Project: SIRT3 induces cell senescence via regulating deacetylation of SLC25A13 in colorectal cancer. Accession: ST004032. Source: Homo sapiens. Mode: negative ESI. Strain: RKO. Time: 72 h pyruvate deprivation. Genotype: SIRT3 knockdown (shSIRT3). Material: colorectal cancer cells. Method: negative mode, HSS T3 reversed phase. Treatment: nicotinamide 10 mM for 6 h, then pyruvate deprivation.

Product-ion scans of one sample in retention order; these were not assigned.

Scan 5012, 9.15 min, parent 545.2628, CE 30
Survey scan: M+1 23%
74.023 12
128.033 40
143.044 66
160.006 19
179.044 17
210.087 18
254.077 27
272.088 39
306.075 100
545.263 13

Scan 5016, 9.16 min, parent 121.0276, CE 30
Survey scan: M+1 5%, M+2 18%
65.997 1
66.033 2
67.028 1
79.028 2
93.033 1
94.028 17
95.023 1
108.020 2
121.028 100

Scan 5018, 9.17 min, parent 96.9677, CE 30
78.957 100
96.968 18

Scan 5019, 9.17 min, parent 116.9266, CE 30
59.012 4
73.028 65
74.023 4
90.008 3
99.007 5
99.924 15
116.927 100

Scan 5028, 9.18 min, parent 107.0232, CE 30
64.005 12
65.013 100
65.997 35
90.008 5
107.024 21

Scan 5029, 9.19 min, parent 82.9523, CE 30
66.957 4
68.000 1
82.952 100

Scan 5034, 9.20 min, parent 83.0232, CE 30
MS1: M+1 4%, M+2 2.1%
66.957 2
68.000 1
83.023 100

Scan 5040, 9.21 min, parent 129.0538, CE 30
58.028 12
61.987 29
65.013 48
85.028 100
86.059 38
88.039 78
89.012 15
101.022 36
112.039 20
129.053 30

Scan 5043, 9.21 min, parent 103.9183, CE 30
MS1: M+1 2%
59.012 3
64.005 1
64.017 1
72.007 1
72.991 10
74.023 1
75.007 9
87.923 3
103.918 100

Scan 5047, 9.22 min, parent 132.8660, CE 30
65.013 4
65.997 3
71.012 2
91.028 3
92.024 7
106.039 2
107.023 4
107.034 23
115.002 2
132.866 100

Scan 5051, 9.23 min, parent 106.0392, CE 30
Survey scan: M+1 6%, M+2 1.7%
64.005 3
64.017 11
65.013 26
65.997 6
87.923 3
106.039 100

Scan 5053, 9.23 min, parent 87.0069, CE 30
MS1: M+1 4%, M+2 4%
59.012 3
69.414 8
87.007 100

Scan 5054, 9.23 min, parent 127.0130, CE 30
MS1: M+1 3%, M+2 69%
82.028 26
84.044 10
85.027 6
85.039 26
86.023 16
127.013 100

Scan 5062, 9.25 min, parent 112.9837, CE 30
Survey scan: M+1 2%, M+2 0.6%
68.994 100
69.033 10
71.023 8
72.007 5
85.028 11
86.023 6
112.984 5

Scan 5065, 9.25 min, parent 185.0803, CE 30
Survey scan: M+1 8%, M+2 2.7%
97.968 4
123.080 10
139.871 9
141.090 100
142.095 7
157.882 6
185.080 16

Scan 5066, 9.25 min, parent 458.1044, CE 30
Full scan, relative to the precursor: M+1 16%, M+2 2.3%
124.005 100
149.985 5
343.042 4
380.127 82
381.130 14
414.114 9
458.105 6

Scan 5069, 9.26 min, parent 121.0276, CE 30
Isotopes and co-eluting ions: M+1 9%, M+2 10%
79.028 1
94.028 7
108.020 2
121.028 100

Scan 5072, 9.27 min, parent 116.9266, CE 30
59.012 3
73.028 60
74.023 3
90.008 4
99.007 6
99.924 15
116.927 100

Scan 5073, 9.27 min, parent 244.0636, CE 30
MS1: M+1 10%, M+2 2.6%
59.012 14
61.987 100
85.028 16
110.023 12
122.059 11
124.075 14
152.070 92
196.060 15
197.905 35
244.063 63

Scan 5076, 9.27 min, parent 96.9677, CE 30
78.957 100
96.968 17

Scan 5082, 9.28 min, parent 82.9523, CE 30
66.957 3
68.000 2
82.952 100

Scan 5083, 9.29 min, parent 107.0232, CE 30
64.005 10
65.013 100
65.997 36
90.008 7
107.023 21

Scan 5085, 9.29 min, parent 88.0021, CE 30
59.012 55
71.012 100
71.030 13
88.002 38

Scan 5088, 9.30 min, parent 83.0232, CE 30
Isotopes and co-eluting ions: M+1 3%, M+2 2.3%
66.957 2
68.000 1
83.023 100

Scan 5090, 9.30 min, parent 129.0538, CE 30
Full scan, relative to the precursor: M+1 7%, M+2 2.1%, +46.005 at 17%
61.987 38
65.013 78
67.903 37
85.028 100
86.059 43
88.039 81
89.013 23
101.022 32
112.038 23
129.053 39

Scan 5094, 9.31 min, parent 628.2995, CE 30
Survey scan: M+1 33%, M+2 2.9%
128.033 32
143.044 51
160.005 13
179.045 15
210.087 15
254.077 25
272.088 45
288.065 11
306.075 100
628.300 13

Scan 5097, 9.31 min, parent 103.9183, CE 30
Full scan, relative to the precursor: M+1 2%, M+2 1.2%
59.012 4
72.991 11
74.023 1
75.007 11
87.923 3
103.918 100

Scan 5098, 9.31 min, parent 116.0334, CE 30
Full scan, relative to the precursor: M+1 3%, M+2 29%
59.012 5
73.028 100
74.023 8
89.013 8
90.008 6
99.007 9
99.924 31
116.033 14

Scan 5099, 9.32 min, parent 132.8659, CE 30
65.013 5
65.997 2
91.028 3
92.023 6
106.039 3
107.024 4
107.034 23
115.002 3
115.919 2
132.866 100

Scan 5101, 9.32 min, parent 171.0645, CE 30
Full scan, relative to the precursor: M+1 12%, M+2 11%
126.879 9
127.075 100
128.078 5
171.065 23

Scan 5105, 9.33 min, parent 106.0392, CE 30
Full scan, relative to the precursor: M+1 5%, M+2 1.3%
64.005 3
64.018 12
65.013 25
65.997 5
87.923 3
106.039 100

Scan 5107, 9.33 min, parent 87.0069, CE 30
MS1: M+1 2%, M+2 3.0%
59.012 3
68.149 16
83.167 2
84.150 2
87.007 100

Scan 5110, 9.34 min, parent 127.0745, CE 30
58.028 10
82.028 46
83.012 5
84.007 6
84.044 11
85.039 36
86.023 9
100.039 5
110.023 5
127.074 100

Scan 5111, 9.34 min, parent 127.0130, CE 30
79.908 6
82.028 36
84.044 8
85.039 35
86.023 8
127.013 100

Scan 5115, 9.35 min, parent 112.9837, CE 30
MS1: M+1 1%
68.994 100
69.033 12
71.023 12
72.007 7
85.028 11
86.023 8
112.984 6

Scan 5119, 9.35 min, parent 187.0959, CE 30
61.987 18
99.924 17
99.947 7
115.919 9
116.927 5
125.095 59
141.866 100
143.937 5
159.877 59
187.096 43

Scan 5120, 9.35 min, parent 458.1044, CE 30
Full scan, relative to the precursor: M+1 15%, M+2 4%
124.005 100
149.985 6
343.041 6
380.127 82
381.131 12
414.115 10
458.105 6

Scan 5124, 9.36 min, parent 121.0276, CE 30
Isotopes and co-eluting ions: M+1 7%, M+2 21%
66.033 1
67.028 1
79.028 2
82.015 1
93.033 1
94.028 16
95.023 1
108.020 1
121.028 100

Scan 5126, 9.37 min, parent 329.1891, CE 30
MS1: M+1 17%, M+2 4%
63.960 3
68.883 4
100.002 6
137.070 2
197.059 2
229.133 9
241.049 2
251.211 4
285.102 4
329.189 100

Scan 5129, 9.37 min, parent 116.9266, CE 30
59.012 2
72.007 2
73.028 48
74.023 3
90.008 3
99.007 5
99.924 15
100.924 2
116.927 100

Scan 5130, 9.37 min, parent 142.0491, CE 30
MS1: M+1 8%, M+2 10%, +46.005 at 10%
71.029 4
99.043 9
99.079 6
114.054 5
125.060 4
142.049 100

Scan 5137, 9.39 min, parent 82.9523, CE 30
66.957 4
68.000 1
82.952 100

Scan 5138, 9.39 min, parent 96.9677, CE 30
78.957 100
96.968 19

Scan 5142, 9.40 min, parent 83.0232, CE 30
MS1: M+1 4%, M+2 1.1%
66.957 2
68.000 1
83.023 100

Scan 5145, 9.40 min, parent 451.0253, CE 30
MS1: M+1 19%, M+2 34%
120.903 12
186.951 19
204.961 47
242.988 10
255.232 8
315.024 11
317.040 43
361.030 100
362.033 16
407.035 7

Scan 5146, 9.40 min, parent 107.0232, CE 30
64.005 10
65.013 100
65.997 31
90.008 5
107.023 20

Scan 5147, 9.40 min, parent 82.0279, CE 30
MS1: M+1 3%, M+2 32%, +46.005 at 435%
53.927 2
56.000 6
64.017 3
65.997 5
66.957 35
68.000 11
82.028 100

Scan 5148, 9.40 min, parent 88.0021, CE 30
59.012 75
60.991 15
71.012 100
88.002 26

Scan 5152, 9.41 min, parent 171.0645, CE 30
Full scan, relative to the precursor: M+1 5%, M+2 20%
78.957 11
83.952 8
109.064 7
124.889 8
126.879 31
127.075 100
128.078 6
130.085 8
144.054 5
171.065 32

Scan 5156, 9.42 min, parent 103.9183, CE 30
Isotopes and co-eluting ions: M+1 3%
59.012 5
64.017 1
72.007 1
72.991 12
74.023 2
75.007 11
87.923 3
103.918 100

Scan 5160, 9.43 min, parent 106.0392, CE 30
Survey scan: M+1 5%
64.005 3
64.017 12
65.013 24
65.997 5
87.923 2
106.039 100

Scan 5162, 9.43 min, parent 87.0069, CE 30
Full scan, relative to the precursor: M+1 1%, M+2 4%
59.012 4
59.983 2
87.007 100

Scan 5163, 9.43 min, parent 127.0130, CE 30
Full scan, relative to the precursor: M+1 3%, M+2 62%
58.028 6
58.894 4
82.028 37
84.044 10
85.039 34
86.022 6
100.039 5
115.879 5
127.013 100

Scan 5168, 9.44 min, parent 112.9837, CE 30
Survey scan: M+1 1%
68.994 100
69.033 10
71.023 10
72.007 7
85.028 9
86.023 6
112.984 7

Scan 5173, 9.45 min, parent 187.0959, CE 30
61.987 19
99.924 19
99.947 6
115.919 10
116.926 7
125.095 77
126.099 5
141.866 100
159.877 57
187.096 65

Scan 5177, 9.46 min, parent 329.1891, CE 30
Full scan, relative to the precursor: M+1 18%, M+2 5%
68.886 22
86.994 3
91.054 5
98.013 4
229.133 19
241.050 5
251.212 5
285.103 4
307.995 3
329.189 100

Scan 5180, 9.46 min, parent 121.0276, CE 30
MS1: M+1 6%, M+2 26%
66.033 1
67.028 1
79.028 1
82.015 1
93.033 1
94.028 16
95.023 1
108.020 1
121.028 100

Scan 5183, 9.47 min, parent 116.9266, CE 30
59.012 2
73.028 50
74.023 3
90.008 2
99.007 5
99.924 16
116.927 100

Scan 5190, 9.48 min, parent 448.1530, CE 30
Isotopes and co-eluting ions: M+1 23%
114.054 74
171.076 6
208.144 5
252.134 25
255.113 100
256.116 10
289.117 6
370.176 59
371.179 9

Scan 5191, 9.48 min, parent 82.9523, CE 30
66.957 4
69.162 2
82.952 100

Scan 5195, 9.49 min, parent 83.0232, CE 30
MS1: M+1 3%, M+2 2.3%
66.957 2
68.000 1
83.023 100

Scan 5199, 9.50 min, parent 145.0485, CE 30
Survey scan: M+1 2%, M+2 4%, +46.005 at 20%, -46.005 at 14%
77.013 10
83.048 100
99.080 9
101.059 94
101.950 19
102.033 30
102.054 8
118.039 89
119.023 9
145.049 82

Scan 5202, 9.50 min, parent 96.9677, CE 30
78.957 100
96.968 17

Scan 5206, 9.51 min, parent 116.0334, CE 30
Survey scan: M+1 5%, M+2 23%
59.012 5
72.044 6
73.028 100
74.023 8
89.013 8
90.008 5
98.023 5
99.007 10
99.924 33
116.033 11

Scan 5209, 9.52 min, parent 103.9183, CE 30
54.960 1
59.012 4
72.991 11
74.023 1
75.007 9
83.895 1
87.923 4
103.918 100

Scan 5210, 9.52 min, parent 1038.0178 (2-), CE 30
225.159 13
371.228 55
718.354 13
719.343 14
771.881 19
772.382 23
1029.014 38
1029.514 45
1030.013 27
1038.020 100

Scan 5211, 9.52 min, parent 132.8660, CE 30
65.013 4
71.012 1
91.028 2
92.024 6
106.039 2
107.024 3
107.034 20
115.002 2
115.919 1
132.866 100

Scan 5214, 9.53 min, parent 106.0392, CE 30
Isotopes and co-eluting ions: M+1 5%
64.005 3
64.017 11
65.013 26
65.997 5
87.923 2
106.039 100

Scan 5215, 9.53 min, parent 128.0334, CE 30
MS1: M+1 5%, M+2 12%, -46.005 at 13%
57.033 1
82.028 2
85.028 11
101.022 5
128.033 100

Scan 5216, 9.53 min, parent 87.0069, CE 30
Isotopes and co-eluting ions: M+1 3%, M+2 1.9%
54.848 2
56.551 2
59.012 4
68.229 13
68.233 6
74.092 2
87.007 100

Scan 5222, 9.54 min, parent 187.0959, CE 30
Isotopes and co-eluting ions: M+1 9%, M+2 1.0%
61.987 5
97.064 5
125.095 100
126.099 6
141.866 32
159.877 10
187.096 75

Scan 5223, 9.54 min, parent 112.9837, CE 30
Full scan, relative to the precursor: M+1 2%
68.994 100
69.033 12
71.023 12
72.007 8
85.028 11
112.984 8

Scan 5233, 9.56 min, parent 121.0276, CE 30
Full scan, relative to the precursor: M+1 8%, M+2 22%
66.033 1
67.028 1
79.028 1
93.033 1
94.028 16
95.023 1
108.020 1
121.028 100

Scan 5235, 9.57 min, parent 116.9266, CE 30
72.007 2
73.028 42
74.023 3
90.008 3
99.007 4
99.924 14
100.924 2
116.927 100

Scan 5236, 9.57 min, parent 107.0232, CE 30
64.005 10
65.013 100
65.997 32
66.016 5
90.008 5
107.023 21

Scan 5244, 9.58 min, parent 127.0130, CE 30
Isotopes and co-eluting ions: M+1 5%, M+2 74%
54.988 5
66.058 5
82.028 39
83.049 7
84.043 11
85.039 40
86.023 8
100.039 4
127.013 100

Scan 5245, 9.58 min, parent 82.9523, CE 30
66.957 4
82.952 100

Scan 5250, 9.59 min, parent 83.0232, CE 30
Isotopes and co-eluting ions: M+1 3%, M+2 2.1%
66.957 2
68.822 1
83.023 100

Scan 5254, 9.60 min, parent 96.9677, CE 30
78.957 100
96.968 17

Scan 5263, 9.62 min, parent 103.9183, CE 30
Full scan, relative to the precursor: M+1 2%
59.012 4
64.017 1
72.991 12
74.023 1
75.007 12
87.923 2
103.918 100

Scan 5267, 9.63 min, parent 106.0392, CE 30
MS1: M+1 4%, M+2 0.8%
64.005 3
64.017 12
65.013 24
65.997 4
87.923 2
106.039 100

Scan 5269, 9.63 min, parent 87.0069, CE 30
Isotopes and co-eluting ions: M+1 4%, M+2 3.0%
54.710 3
57.745 3
59.012 4
62.918 3
68.232 24
79.462 3
87.007 100

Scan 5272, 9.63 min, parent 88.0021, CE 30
51.040 12
59.012 78
60.991 17
71.012 100
73.054 10
88.002 20

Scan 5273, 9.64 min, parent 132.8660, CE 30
65.013 4
65.997 2
71.012 1
91.028 3
92.024 5
106.039 2
107.024 4
107.034 17
115.002 1
132.866 100

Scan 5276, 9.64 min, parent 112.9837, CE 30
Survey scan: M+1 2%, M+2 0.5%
68.994 100
69.033 12
71.023 8
72.007 7
85.028 13
112.984 5

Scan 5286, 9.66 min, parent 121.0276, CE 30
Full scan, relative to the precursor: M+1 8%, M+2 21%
66.033 1
67.028 1
79.028 2
93.033 1
94.028 17
95.023 1
108.020 1
121.028 100

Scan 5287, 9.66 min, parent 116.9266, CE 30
59.012 2
73.028 36
74.023 2
90.008 2
99.007 4
99.924 15
100.924 2
116.927 100

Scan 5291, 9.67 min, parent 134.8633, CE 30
65.013 1
92.024 21
134.864 100

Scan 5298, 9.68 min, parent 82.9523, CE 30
66.957 4
68.000 1
82.952 100

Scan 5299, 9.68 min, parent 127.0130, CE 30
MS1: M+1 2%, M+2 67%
82.028 33
83.048 5
84.044 10
85.028 5
85.039 37
86.023 8
105.919 4
127.013 100

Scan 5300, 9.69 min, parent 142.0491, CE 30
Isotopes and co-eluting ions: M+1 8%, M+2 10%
75.007 5
76.015 5
99.043 12
115.028 5
116.023 7
142.049 100

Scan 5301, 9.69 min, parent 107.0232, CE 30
64.005 9
65.013 100
65.997 28
90.008 5
107.023 19

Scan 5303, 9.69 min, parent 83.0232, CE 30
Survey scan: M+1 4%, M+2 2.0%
66.957 2
68.000 1
83.023 100

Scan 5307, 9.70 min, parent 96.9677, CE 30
78.957 100
96.968 17

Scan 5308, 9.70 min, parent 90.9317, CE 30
50.002 8
64.017 3
65.013 32
68.956 3
90.932 100

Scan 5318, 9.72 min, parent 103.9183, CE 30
59.012 4
64.005 1
64.017 1
72.991 11
74.023 1
75.007 8
87.923 3
103.918 100

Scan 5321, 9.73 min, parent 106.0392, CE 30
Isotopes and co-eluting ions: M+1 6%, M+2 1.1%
64.005 2
64.018 10
65.013 24
65.997 3
87.923 2
106.039 100

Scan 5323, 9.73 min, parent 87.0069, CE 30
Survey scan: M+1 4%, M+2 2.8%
50.213 2
52.265 2
59.012 3
68.230 7
68.234 8
68.537 2
82.394 2
87.007 100

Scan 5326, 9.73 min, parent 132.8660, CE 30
65.013 4
68.034 3
71.012 2
91.028 2
92.024 4
106.039 2
107.024 3
107.034 19
115.002 2
132.866 100

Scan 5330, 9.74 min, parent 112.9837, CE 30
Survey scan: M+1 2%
68.994 100
69.033 13
71.023 9
72.007 8
85.028 13
112.984 6
